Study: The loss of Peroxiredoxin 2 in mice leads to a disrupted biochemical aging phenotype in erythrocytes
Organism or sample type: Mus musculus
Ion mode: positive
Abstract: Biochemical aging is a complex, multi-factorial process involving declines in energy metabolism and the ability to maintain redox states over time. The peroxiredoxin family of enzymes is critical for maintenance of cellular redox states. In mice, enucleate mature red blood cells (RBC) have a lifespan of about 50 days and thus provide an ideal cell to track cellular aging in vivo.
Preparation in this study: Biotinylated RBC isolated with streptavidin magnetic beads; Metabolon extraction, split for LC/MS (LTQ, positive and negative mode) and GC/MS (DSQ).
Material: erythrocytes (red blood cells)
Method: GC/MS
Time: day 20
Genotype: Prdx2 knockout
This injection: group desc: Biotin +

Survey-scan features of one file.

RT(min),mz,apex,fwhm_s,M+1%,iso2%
10.40,72.3,1.4e5,1,-,-
10.40,191.0,6.6e4,2,-,-
10.40,327.1,1.4e5,1,32,-
10.40,405.2,9.6e4,1,-,-
10.40,253.0,6.4e4,1,-,-
10.41,406.2,5.9e4,2,-,-
10.41,209.2,1.1e5,1,-,-
10.42,191.2,6.8e4,2,-,-
10.42,156.3,6.2e4,3,-,-
10.43,281.2,9.9e4,6,-,-
10.43,133.1,9.1e4,1,-,-
10.43,193.1,7.1e4,1,-,-
10.44,149.2,8.4e4,2,-,-
10.45,264.2,9.5e4,1,-,-
10.45,148.5,8.8e4,1,-,-
10.47,74.9,1.4e5,2,-,-
10.48,206.5,1.5e5,3,-,-
10.49,146.1,7.3e4,2,-,-
10.50,131.1,5.8e4,5,-,-
10.50,188.2,2.3e5,2,-,-
10.50,518.3,1.6e5,1,-,-
10.50,428.3,1.1e5,1,-,-
10.50,189.2,9.4e4,2,-,-
10.50,174.2,8.6e4,1,-,-
10.50,520.4,6.4e4,1,25,-
10.51,72.1,1.7e5,2,-,-
10.51,191.0,7.1e4,1,-,-
10.53,96.1,6.5e4,2,-,-
10.55,281.2,1.0e5,4,-,-
10.55,204.2,9.5e4,2,-,-
10.55,299.2,9.6e4,2,-,-
10.57,72.2,6.0e4,2,-,-
10.58,132.9,7.8e4,2,-,-
10.59,193.1,6.3e4,4,-,-
10.59,72.3,1.0e5,1,-,-
10.60,106.0,1.0e5,2,-,-
10.60,89.1,8.3e4,2,-,-
10.60,55.1,2.3e5,1,-,-
10.60,90.1,2.1e5,1,-,-
10.60,104.2,1.7e5,2,-,-
10.60,77.9,1.6e5,1,-,-
10.60,71.1,1.5e5,1,-,-
10.60,79.2,1.2e5,1,-,-
10.60,103.0,1.1e5,2,-,-
10.60,56.1,9.1e4,1,-,-
10.60,115.2,8.3e4,2,-,-
10.60,209.1,7.8e4,5,-,-
10.60,119.5,7.6e4,2,-,-
10.60,245.6,1.5e5,1,-,-
10.60,134.2,1.4e5,1,12,-
10.60,132.5,1.3e5,1,-,-
10.60,77.0,1.2e5,4,-,-
10.60,69.1,1.1e5,2,-,-
10.60,118.9,1.1e5,1,-,-
10.60,117.1,8.1e4,2,-,-
10.60,85.1,7.5e4,2,-,-
10.60,51.1,6.0e4,2,-,-
10.61,146.4,8.2e4,5,-,-
10.62,96.1,6.2e4,2,-,-
10.63,191.1,1.1e5,3,-,-
10.64,206.4,7.0e4,2,-,-
10.64,96.3,7.0e4,5,-,-
10.66,210.3,5.8e4,2,-,-
10.69,133.2,6.6e4,3,-,-
10.71,154.2,1.7e5,2,-,-
10.71,208.1,1.5e5,2,-,-
10.72,153.5,7.7e4,1,-,-
10.72,316.5,2.0e5,1,-,-
10.72,146.2,1.3e5,2,-,-
10.72,200.0,7.4e4,2,-,-
10.72,134.0,5.9e4,1,-,-
10.73,173.3,2.7e5,1,-,-
10.73,59.2,1.9e5,1,-,-
10.73,129.1,1.7e5,1,-,-
10.73,100.1,1.7e5,1,-,-
10.73,200.4,1.6e5,2,-,-
10.73,86.2,1.5e5,1,-,-
10.73,176.2,1.5e5,1,-,-
10.73,218.2,1.4e5,1,-,-
10.73,172.3,1.3e5,1,-,-
10.73,229.3,1.2e5,1,-,-
10.73,157.1,1.1e5,1,-,-
10.73,155.2,1.1e5,2,-,-
10.73,130.1,1.1e5,2,-,-
10.73,202.4,1.0e5,1,-,-
10.73,228.4,1.0e5,2,-,-
10.73,148.1,1.0e5,2,-,-
10.73,114.1,9.8e4,1,-,-
10.73,149.1,9.1e4,3,16,-
10.73,58.2,9.0e4,1,-,-
10.73,88.0,9.0e4,1,-,-
10.73,214.2,8.6e4,1,-,-
10.73,130.9,7.9e4,2,-,-
10.73,151.2,7.8e4,1,-,-
10.73,213.2,6.7e4,2,-,-
10.73,69.0,6.4e4,1,-,-
10.73,116.1,6.2e4,1,-,-
10.73,299.1,6.1e4,2,-,-
10.73,216.6,5.9e4,1,-,-
10.73,315.9,1.4e5,2,-,-
